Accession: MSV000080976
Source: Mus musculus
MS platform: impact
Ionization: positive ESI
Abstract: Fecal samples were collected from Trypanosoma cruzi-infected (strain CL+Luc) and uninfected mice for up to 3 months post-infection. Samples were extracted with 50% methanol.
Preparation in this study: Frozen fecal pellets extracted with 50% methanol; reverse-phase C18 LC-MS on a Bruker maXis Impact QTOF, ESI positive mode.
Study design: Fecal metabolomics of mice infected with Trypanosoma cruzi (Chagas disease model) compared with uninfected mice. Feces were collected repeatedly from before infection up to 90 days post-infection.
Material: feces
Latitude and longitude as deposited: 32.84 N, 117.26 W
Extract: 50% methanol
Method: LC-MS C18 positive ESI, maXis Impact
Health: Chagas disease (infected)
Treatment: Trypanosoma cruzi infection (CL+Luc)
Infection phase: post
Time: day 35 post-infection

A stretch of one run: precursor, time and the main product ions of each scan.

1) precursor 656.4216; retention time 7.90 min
strong (>30%): 656.4247
medium (5-30%): 131.0738 620.4188 620.9134
weak (<5%): 103.0437 108.0911 115.0803 117.0943 132.0789 157.1275 175.1372 233.1776 593.3474 621.4161 627.4313 627.9180 652.3857 652.8915

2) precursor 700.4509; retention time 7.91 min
strong (>30%): 700.4501
medium (5-30%): 117.0951
weak (<5%): 131.0732 157.1056 175.1355 186.1245 233.1783 313.2057 333.1584 389.2523 391.1972 449.2374 507.2766 565.3232 623.3705 664.4387 671.4521 681.4053

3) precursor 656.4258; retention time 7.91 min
strong (>30%): 656.4241
weak (<5%): 103.0786 117.0948 131.0748 157.1244 175.1377 186.1313 233.1787 361.1901 389.2524 477.2654 603.4122 620.4130 620.9127 621.4113 627.4152 627.9180 628.4359

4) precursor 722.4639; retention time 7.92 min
strong (>30%): 722.4645
medium (5-30%): 117.0944 175.1375
weak (<5%): 115.0801 131.0729 157.1254 186.1280 233.1780 313.2019 377.1800 389.2516 435.2252 447.2946 551.3098 609.3507 667.3870 668.3940 693.4651

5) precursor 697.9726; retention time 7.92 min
strong (>30%): 117.0948 175.1360 333.1539 681.4078 694.4648 694.9636
medium (5-30%): 103.0435 115.0798 157.1047 157.1252 158.0791 313.2007 389.2563 391.1969 449.2371 565.3124 623.3633 671.4466

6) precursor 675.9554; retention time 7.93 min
strong (>30%): 108.0902 117.0944 133.0903 175.1372 186.1274 233.1792 313.2033 405.2117 521.2919 642.4180 642.9305 649.4391 649.9345 672.4288
medium (5-30%): 131.0736 157.1073 389.2514 672.9474

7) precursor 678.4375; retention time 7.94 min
strong (>30%): 678.4381
weak (<5%): 99.0849 103.0446 117.0941 131.0747 175.1376 186.1296 233.1778 313.2042 347.1663 389.2548 405.2069 463.2557 521.2919 579.3351 637.3773 649.4366 649.9320

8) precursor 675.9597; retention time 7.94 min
strong (>30%): 103.0441 117.0957 157.1087 175.1362 233.1793 405.2116 463.2499 649.4363 649.9453 672.4514 672.9493
medium (5-30%): 186.1286 313.2083 347.1703 447.2937 521.2884 579.3368 637.3806

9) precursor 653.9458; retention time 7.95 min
strong (>30%): 117.0947 175.1370 233.1796 389.2534 419.2285 477.2664 535.3101 593.3552 620.4149 620.9185 627.4217 627.9265 650.4224 651.3985
medium (5-30%): 103.0437 157.1084 186.1283 361.1854

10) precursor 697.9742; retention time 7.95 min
strong (>30%): 117.0960 175.1364 694.4659 694.9603
medium (5-30%): 103.0437 131.0728 133.0917 233.1788 313.2011 389.2535 391.1920 447.2952 449.2361 507.2774 671.4536 681.4011 693.9571 695.4645

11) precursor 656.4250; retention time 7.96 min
strong (>30%): 656.4243
weak (<5%): 103.0425 117.0954 157.1243 175.1384 186.1280 233.1779 331.2150 361.1870 389.2545 419.2262 477.2686 535.3096 593.3522 627.4249 627.9243 651.3921 652.3871

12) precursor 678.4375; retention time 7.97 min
strong (>30%): 678.4364
weak (<5%): 103.0436 117.0957 157.1066 157.1250 175.1353 186.1290 233.1759 313.2043 347.1707 389.2522 405.2108 447.2925 463.2504 521.2917 579.3377 637.3727 649.4415

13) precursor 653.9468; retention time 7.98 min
strong (>30%): 103.0442 117.0954 175.1366 313.1992 361.1882 389.2535 419.2283 477.2682 535.3112 593.3501 627.4233 650.4312 651.3872 652.4057
medium (5-30%): 157.1282 233.1798 331.2094 627.9279

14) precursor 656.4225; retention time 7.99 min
strong (>30%): 656.4232
weak (<5%): 99.0848 103.0434 117.0946 131.0742 175.1378 233.1773 313.1971 361.1866 389.2524 419.2251 447.2924 477.2693 535.3069 593.3500 627.4219 627.9276 651.4010

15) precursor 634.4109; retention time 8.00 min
strong (>30%): 634.4108
weak (<5%): 87.0486 117.0943 157.1059 157.1254 175.1366 186.1269 233.1796 313.2011 375.2009 389.2516 429.2810 433.2446 491.2845 549.3224 605.4069 605.9022 607.3583

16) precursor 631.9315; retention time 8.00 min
strong (>30%): 103.0436 117.0946 157.1213 175.1390 375.2058 389.2563 433.2417 491.2791 549.3273 605.4108 605.9066 607.3628 628.4185 628.9264
medium (5-30%): 115.0807 313.1988 317.1597 598.3980

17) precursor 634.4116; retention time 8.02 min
strong (>30%): 634.4106
weak (<5%): 103.0438 115.0780 117.0949 131.0732 175.1374 291.2186 313.2012 317.1616 375.2030 389.2529 433.2413 487.3283 491.2845 549.3260 605.4086 605.9077 607.3726

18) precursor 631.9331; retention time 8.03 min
strong (>30%): 103.0430 117.0943 131.0757 175.1348 233.1812 375.2006 389.2566 433.2404 491.2795 605.4066 605.9069 607.3669 628.4208 628.9117 629.4308
medium (5-30%): 157.1251 447.2883 598.3932

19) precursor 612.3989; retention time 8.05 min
strong (>30%): 612.3978
medium (5-30%): 583.3927
weak (<5%): 117.0575 117.0950 175.1378 233.1778 255.1599 313.1969 331.2057 389.2139 389.2552 447.2570 505.2964 563.3391 576.3923 576.8956 583.9006 584.3912

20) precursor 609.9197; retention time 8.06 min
strong (>30%): 99.0838 108.0914 117.0562 117.0946 175.1404 233.1791 389.2125 389.2492 447.2583 563.3407 583.3929 583.8956 584.3885 606.4084 606.7267 607.0517 607.3954
medium (5-30%): 131.0751

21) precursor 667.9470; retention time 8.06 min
strong (>30%): 99.0851 131.0731 175.1370 634.4109 634.9171 664.4290 664.9421 665.4038 665.4940
medium (5-30%): 103.0444 115.0783 117.0940 189.1107 449.2692 605.3973 606.7227 627.9149 635.4258

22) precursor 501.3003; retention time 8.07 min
strong (>30%): 499.3438 501.2991
weak (<5%): 498.3604

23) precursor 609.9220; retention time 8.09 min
strong (>30%): 117.0598 117.0947 131.0731 175.1346 233.1784 313.2047 331.1732 331.2164 389.2180 447.2557 447.2900 505.2986 583.3947 583.9003 606.4080 607.4139
medium (5-30%): 184.0790 584.3997

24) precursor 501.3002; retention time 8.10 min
strong (>30%): 499.3413 501.3009
medium (5-30%): 498.3664
weak (<5%): 498.3315

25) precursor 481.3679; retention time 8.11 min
strong (>30%): 479.3154 481.3670
medium (5-30%): 165.0961 187.0787 479.3466
weak (<5%): 135.1210 137.0657 149.1356 166.0957 191.1062 253.1233 321.2768 399.3303 451.3612 452.3573 478.3478

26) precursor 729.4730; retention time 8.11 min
strong (>30%): 729.4713
medium (5-30%): 117.0949 175.1360
weak (<5%): 87.0485 99.0853 103.0425 131.0753 157.1091 186.1289 233.1799 313.2011 389.2503 391.1945 447.2945 449.2337 565.3206 623.3590 681.4043

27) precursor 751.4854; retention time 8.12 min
strong (>30%): 751.4849
medium (5-30%): 117.0952 175.1366
weak (<5%): 87.0492 99.0834 103.0428 157.1071 157.1253 180.0889 186.1267 233.1782 255.1571 377.1797 389.2508 447.2933 551.3039 609.3387 667.3906

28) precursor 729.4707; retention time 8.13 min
strong (>30%): 729.4713
medium (5-30%): 175.1363
weak (<5%): 103.0424 108.0901 117.0948 131.0741 157.1073 157.1266 186.1285 233.1770 313.2007 331.2124 333.1517 389.2509 391.1969 565.3231 623.3586 681.4053

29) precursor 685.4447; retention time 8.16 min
strong (>30%): 685.4448
weak (<5%): 99.0845 103.0432 117.0948 157.1057 175.1361 186.1302 233.1781 313.2016 389.2531 419.2257 447.2928 477.2661 535.3094 593.3551 651.3891 656.4413 656.9563

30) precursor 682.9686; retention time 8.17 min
strong (>30%): 103.0436 115.0800 117.0944 157.1066 157.1268 175.1354 233.1777 361.1882 389.2522 419.2279 477.2679 593.3493 651.3948 679.4451
medium (5-30%): 186.1272 331.2109 535.3124 656.4574

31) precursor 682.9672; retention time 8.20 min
strong (>30%): 103.0435 117.0944 175.1376 233.1781 419.2257 477.2742 593.3511 651.3973 679.4588 679.9515
medium (5-30%): 87.0487 99.0840 115.0783 147.0679 157.1083 389.2538 447.2957 656.4404

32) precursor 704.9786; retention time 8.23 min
strong (>30%): 117.0945 175.1372 701.4667 701.9706
medium (5-30%): 103.0419 115.0785 131.0742 233.1791 389.2542 405.2124 463.2434 579.3333 637.3815 645.0956 695.4256 700.9649 702.4682 703.4306

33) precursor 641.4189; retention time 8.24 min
strong (>30%): 641.4178
weak (<5%): 99.0850 115.0797 117.0593 117.0956 131.0736 175.1365 313.1989 331.1815 389.2115 429.2872 447.2638 447.2990 505.3008 563.3495 581.3802 612.4133 612.9214

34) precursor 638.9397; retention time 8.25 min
strong (>30%): 108.0901 117.0577 117.0942 157.1243 175.1367 186.1278 233.1778 331.1755 389.2169 505.3049 581.3829 612.4130 612.9193 621.3796 635.4306 635.7275 636.0630 636.3916

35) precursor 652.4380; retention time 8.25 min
strong (>30%): 99.0841 117.0947 175.1365 433.2425 607.3640 648.9108 649.4100 649.9011 650.0723 650.4099
medium (5-30%): 87.0465 133.0895 389.2559 593.3916 619.4118 649.2053 650.7499 650.9188

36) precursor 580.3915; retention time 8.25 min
strong (>30%): 117.0945 133.0884 175.1357 331.2101 389.2510 447.2911 505.3351 539.3168
medium (5-30%): 233.1787 313.2012 371.2426 390.2555 481.2685 506.3354 577.3597 578.6620

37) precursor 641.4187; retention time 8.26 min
strong (>30%): 641.4185
weak (<5%): 89.0640 117.0575 117.0948 175.1349 233.1793 313.2016 389.2191 389.2542 447.2572 447.2957 505.3013 563.3412 581.3808 612.4167 612.9189 613.4180 621.3797

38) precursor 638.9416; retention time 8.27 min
strong (>30%): 115.0799 117.0940 157.1144 175.1378 233.1773 331.2115 389.2210 389.2469 447.2568 505.3050 563.3315 612.4148 612.9255 635.4104 635.7312 635.9313 636.0720
medium (5-30%): 447.2961

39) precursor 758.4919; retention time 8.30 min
strong (>30%): 758.4926
medium (5-30%): 117.0944 175.1363
weak (<5%): 103.0430 115.0790 157.1075 158.0787 186.1288 233.1777 389.2545 391.1919 447.2925 449.2378 505.3356 565.3170 623.3615 681.4054 739.4485

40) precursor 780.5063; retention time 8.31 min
strong (>30%): 780.5050
medium (5-30%): 117.0951 175.1376
weak (<5%): 99.0837 115.0782 157.1066 157.1271 186.1299 233.1778 331.2141 377.1829 389.2559 447.2929 505.3359 551.3054 609.3515 667.3846 725.4343

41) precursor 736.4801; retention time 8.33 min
strong (>30%): 736.4800
medium (5-30%): 117.0951
weak (<5%): 87.0495 99.0848 157.1081 157.1255 175.1373 186.1282 233.1769 313.2039 347.1721 389.2524 447.2954 463.2553 521.2912 579.3381 637.3740 695.4150

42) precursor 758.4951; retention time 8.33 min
strong (>30%): 758.4920
medium (5-30%): 117.0947
weak (<5%): 99.0848 133.0888 157.1075 158.0790 175.1372 186.1296 233.1786 313.2029 389.2535 447.2957 505.3360 507.2834 565.3220 623.3609 681.4024 739.4517

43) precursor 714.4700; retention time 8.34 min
strong (>30%): 714.4667
weak (<5%): 99.0856 103.0435 117.0948 157.1079 175.1369 186.1284 233.1783 331.2103 361.1841 389.2520 419.2243 447.2956 477.2679 535.3111 593.3470 651.3983 709.4379

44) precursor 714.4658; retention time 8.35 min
strong (>30%): 714.4653
medium (5-30%): 117.0941 175.1363
weak (<5%): 99.0844 103.0422 115.0791 157.1062 157.1234 186.1264 233.1775 331.2110 389.2538 419.2280 447.2934 477.2702 593.3496 651.3924 709.4341

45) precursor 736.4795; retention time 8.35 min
strong (>30%): 736.4783
medium (5-30%): 117.0952 175.1354
weak (<5%): 99.0850 103.0430 157.1078 157.1250 186.1272 233.1764 313.2013 389.2534 447.2971 463.2541 521.2919 579.3386 637.3792 695.4179 707.4724

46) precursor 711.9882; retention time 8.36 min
strong (>30%): 115.0789 117.0948 175.1367 186.1284 233.1776 419.2244 447.2892 477.2647 535.3147 593.3503 651.3931 708.4729 709.4375 710.4401
medium (5-30%): 157.1072 157.1267 331.2128 389.2539

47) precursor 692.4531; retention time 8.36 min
strong (>30%): 692.4521
medium (5-30%): 117.0950
weak (<5%): 87.0489 99.0850 103.0432 115.0787 157.1265 175.1362 233.1818 375.1975 389.2523 447.2993 491.2785 549.3217 607.3662 663.4525 665.4046 689.4415

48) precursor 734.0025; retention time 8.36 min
strong (>30%): 117.0952 157.1264 175.1377 233.1775 521.2906 730.4885 730.9947
medium (5-30%): 87.0489 115.0782 186.1272 215.1493 306.2795 389.2487 405.2086 447.2936 637.3742 695.4194 729.9841

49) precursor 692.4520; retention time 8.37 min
strong (>30%): 692.4512
medium (5-30%): 117.0947
weak (<5%): 103.0420 157.1057 157.1258 175.1366 233.1779 313.2020 375.1975 389.2541 433.2422 447.2948 491.2834 549.3275 607.3638 663.4464 665.4061 689.4346

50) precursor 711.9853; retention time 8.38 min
strong (>30%): 103.0436 115.0804 117.0947 175.1363 233.1764 389.2523 447.2933 593.3511 708.4761 708.7874 709.1264 709.4395
medium (5-30%): 157.1254 186.1267 361.1836 419.2240 535.3080 708.9772

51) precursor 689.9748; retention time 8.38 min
strong (>30%): 103.0421 117.0952 157.1223 175.1365 233.1773 433.2378 447.2924 549.3245 607.3639 665.4066 686.4487
medium (5-30%): 99.0851 186.1278 313.2035 375.2001 389.2501 491.2797 663.4525

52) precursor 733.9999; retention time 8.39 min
strong (>30%): 117.0954 233.1770 730.4874 730.9931
medium (5-30%): 99.0859 103.0431 115.0785 157.1230 175.1375 186.1267 306.2825 389.2503 447.2924 505.3394 637.3815 695.4190 729.9855 731.4927

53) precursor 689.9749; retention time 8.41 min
strong (>30%): 99.0849 103.0436 117.0948 157.1251 175.1354 233.1796 375.2032 433.2395 447.2944 491.2884 549.3221 607.3694 663.9507 665.3979 686.4631 686.9617 687.4752
medium (5-30%): 687.4285

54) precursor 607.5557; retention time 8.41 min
strong (>30%): 369.3532
medium (5-30%): 95.0899 109.1053 117.0943 121.1055 123.1197 135.1200 149.1354 163.1511 189.1660 203.1823 243.2153 257.2282 285.2616 370.3569 389.2542 505.3372 606.0492

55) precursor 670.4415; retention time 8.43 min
strong (>30%): 670.4395
medium (5-30%): 117.0939
weak (<5%): 87.0484 99.0856 157.1252 175.1370 233.1783 255.1651 313.1993 331.2156 371.2404 389.2165 389.2527 447.2828 505.3008 621.3862 641.4418 667.4946

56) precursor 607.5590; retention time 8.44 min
strong (>30%): 369.3540 370.3565 606.0507
medium (5-30%): 117.0952 123.1199 135.1208 175.1390 189.1673 191.1837 203.1843 205.1985 217.1982 243.2120 285.2604 331.2096 389.2500 447.2946 605.4158

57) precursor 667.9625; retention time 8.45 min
strong (>30%): 117.0952 175.1365 389.2145 389.2506 447.2604 505.3007 641.4385 664.7657 665.0961 665.4417 665.7619
medium (5-30%): 115.0783 157.1260 233.1769 447.2935 563.3393 641.9421 642.4386

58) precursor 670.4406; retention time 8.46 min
strong (>30%): 670.4400
weak (<5%): 115.0808 117.0588 117.0951 157.1250 175.1371 233.1778 331.1754 331.2111 389.2178 389.2530 447.2586 505.3047 563.3400 621.3834 641.4424 641.9400 642.4468

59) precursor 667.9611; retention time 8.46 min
strong (>30%): 117.0955 664.7665 665.1008 665.4344
medium (5-30%): 117.0580 157.1054 175.1369 186.1280 233.1785 331.1736 389.2173 389.2548 447.2613 563.3438 621.3788 641.4377 664.4502 665.7678

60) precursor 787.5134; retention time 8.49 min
strong (>30%): 787.5126
medium (5-30%): 117.0948 175.1351
weak (<5%): 99.0844 157.1075 157.1274 186.1277 233.1760 313.2017 331.2138 389.2575 447.2958 505.3339 507.2817 563.3795 565.3165 681.4045 739.4516

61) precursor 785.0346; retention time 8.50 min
strong (>30%): 99.0840 117.0944 157.1253 175.1368 233.1774 391.1953 447.2914 781.0224 781.5235 782.0261
medium (5-30%): 103.0420 157.1061 313.1981 389.2517 449.2393 565.3201 681.4045 739.4465

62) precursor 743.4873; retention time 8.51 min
strong (>30%): 743.4874
medium (5-30%): 117.0946
weak (<5%): 99.0835 103.0431 157.1071 157.1265 175.1377 215.1485 233.1771 313.2021 331.2141 389.2504 447.2968 477.2696 535.3118 593.3509 651.3948 709.4377

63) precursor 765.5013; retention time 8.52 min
strong (>30%): 765.5001
medium (5-30%): 117.0948 175.1364
weak (<5%): 87.0474 157.1069 157.1270 186.1266 233.1796 331.2115 389.2545 447.2945 463.2512 505.3366 521.2944 579.3343 637.3788 695.4205 753.4614

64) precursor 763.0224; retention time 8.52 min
strong (>30%): 99.0843 103.0434 117.0945 157.1078 157.1258 175.1365 186.1283 233.1763 347.1692 447.2945 759.5114
medium (5-30%): 87.0490 108.0904 389.2556 463.2560 521.2964 637.3814 753.4602

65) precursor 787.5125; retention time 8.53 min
strong (>30%): 787.5134
medium (5-30%): 117.0949 175.1371
weak (<5%): 99.0849 103.0427 115.0787 157.1098 157.1244 158.0806 186.1274 233.1778 389.2520 447.2935 505.3338 563.3807 681.4023 739.4460 758.5148

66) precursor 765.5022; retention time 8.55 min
strong (>30%): 765.5001
medium (5-30%): 117.0947 175.1367
weak (<5%): 99.0841 108.0895 115.0794 157.1071 157.1256 186.1276 233.1812 389.2539 447.2934 463.2527 505.3404 521.2917 563.3702 637.3741 753.4664

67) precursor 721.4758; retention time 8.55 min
strong (>30%): 721.4743
medium (5-30%): 117.0951
weak (<5%): 99.0854 103.0434 157.1263 175.1352 186.1272 233.1778 313.2007 375.1963 389.2500 433.2433 447.2945 491.2865 505.3373 549.3286 607.3611 665.4136

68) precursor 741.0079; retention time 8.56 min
strong (>30%): 117.0943 157.1247 175.1348 389.2542 447.2940 505.3352 651.3914 709.4341 737.4987
medium (5-30%): 99.0833 103.0433 157.1087 233.1780 361.1856 419.2271 593.3486 652.4031 738.0041

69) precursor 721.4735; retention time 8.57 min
strong (>30%): 721.4748
medium (5-30%): 117.0950 175.1368
weak (<5%): 103.0437 115.0784 157.1059 157.1263 186.1281 233.1778 375.2010 389.2538 447.2920 491.2814 549.3275 607.3627 665.4072 692.4704 718.4735

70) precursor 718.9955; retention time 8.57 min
strong (>30%): 103.0445 117.0952 157.1263 175.1348 233.1799 375.1985 389.2558 433.2387 447.2923 491.2863 549.3240 607.3694 665.4048 715.4719
medium (5-30%): 115.0792 186.1250 331.2118 666.4106

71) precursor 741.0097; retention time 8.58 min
strong (>30%): 103.0432 115.0800 117.0944 175.1369 233.1776 447.2917 737.4976 738.0056
medium (5-30%): 99.0846 157.1265 172.0919 186.1272 389.2491 477.2705 651.3890 709.4373 737.0037 739.4615

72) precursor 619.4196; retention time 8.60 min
strong (>30%): 99.0851 115.0787 117.0949 133.0887 157.1255 175.1359 313.2019 331.2128 389.2534 447.2939 455.2684 481.2661 505.3369 563.3752 597.3469 616.3986
medium (5-30%): 371.2454 617.3944

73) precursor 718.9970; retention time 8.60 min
strong (>30%): 99.0847 103.0446 115.0796 117.0939 133.0898 157.1255 175.1362 186.1273 233.1786 375.2006 389.2528 433.2394 447.2957 491.2798 505.3402 665.4045 715.4819 715.9761

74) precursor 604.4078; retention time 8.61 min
strong (>30%): 115.0788 117.0937 133.0886 175.1367 177.1168 313.2012 331.2144 339.2227 369.3554 389.2519 437.2360 447.2904 462.2843 491.3080 505.3385 553.3243 563.3818 601.3952
